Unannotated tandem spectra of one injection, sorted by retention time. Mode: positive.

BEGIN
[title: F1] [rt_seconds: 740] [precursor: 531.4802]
113.097 14
158.966 9
176.062 11
290.802 10
352.818 10
462.274 10
473.427 12
501.789 10
529.457 24
531.482 100
END

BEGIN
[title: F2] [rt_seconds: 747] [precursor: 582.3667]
109.104 53
166.093 54
168.889 49
214.819 59
256.971 55
270.996 50
407.395 50
513.381 73
579.312 53
580.483 100
END

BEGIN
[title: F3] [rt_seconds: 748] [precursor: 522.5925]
85.101 8
122.982 8
162.051 11
181.926 9
184.884 8
214.093 9
270.307 8
283.252 8
323.898 8
522.594 100
END

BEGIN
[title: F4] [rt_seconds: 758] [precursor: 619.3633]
181.950 14
226.954 12
260.943 13
344.224 12
429.312 13
494.403 13
616.585 14
617.475 13
617.511 29
619.366 100
END

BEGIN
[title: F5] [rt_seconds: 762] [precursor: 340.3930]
80.941 17
134.999 12
216.918 18
250.281 13
263.112 11
296.283 15
312.970 6
337.176 9
338.334 10
340.394 100
END

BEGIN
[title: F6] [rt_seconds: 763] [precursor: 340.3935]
87.043 14
151.123 16
160.036 13
162.999 10
216.921 10
254.123 11
270.120 11
289.879 13
324.375 10
340.392 100
END

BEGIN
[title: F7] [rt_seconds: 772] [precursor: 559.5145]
90.977 36
119.012 26
158.971 29
168.070 30
216.920 31
289.103 36
371.248 27
515.304 58
557.482 100
559.506 88
END

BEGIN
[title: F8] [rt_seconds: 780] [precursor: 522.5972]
125.081 11
131.161 11
270.234 10
270.311 10
276.155 11
298.329 10
353.241 13
381.341 9
463.459 13
522.596 100
END

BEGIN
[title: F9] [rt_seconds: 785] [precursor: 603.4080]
128.950 12
318.115 11
431.432 11
456.808 17
537.391 100
537.509 13
538.407 41
600.535 18
601.522 16
603.413 48
END

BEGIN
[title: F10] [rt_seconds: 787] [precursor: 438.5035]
140.958 13
184.237 16
195.080 9
214.249 10
233.077 11
242.291 20
243.278 13
261.130 12
270.315 17
438.504 100
END

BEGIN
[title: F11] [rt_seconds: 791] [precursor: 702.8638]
90.976 25
115.078 12
158.960 20
216.922 11
226.951 100
294.940 17
298.027 15
362.927 16
430.910 13
537.392 14
END

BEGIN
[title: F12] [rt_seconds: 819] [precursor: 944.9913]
84.086 52
236.833 38
296.909 47
327.960 50
728.279 37
763.599 46
787.385 39
795.135 39
830.228 42
944.986 100
END

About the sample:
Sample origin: Mus musculus
Instrument: maXis
Sample: method: extraction ethanol-water (9:1); C18 positive ESI; health: healthy; sex: female; extract: ethanol-water (9:1); genotype: specific pathogen free
Study: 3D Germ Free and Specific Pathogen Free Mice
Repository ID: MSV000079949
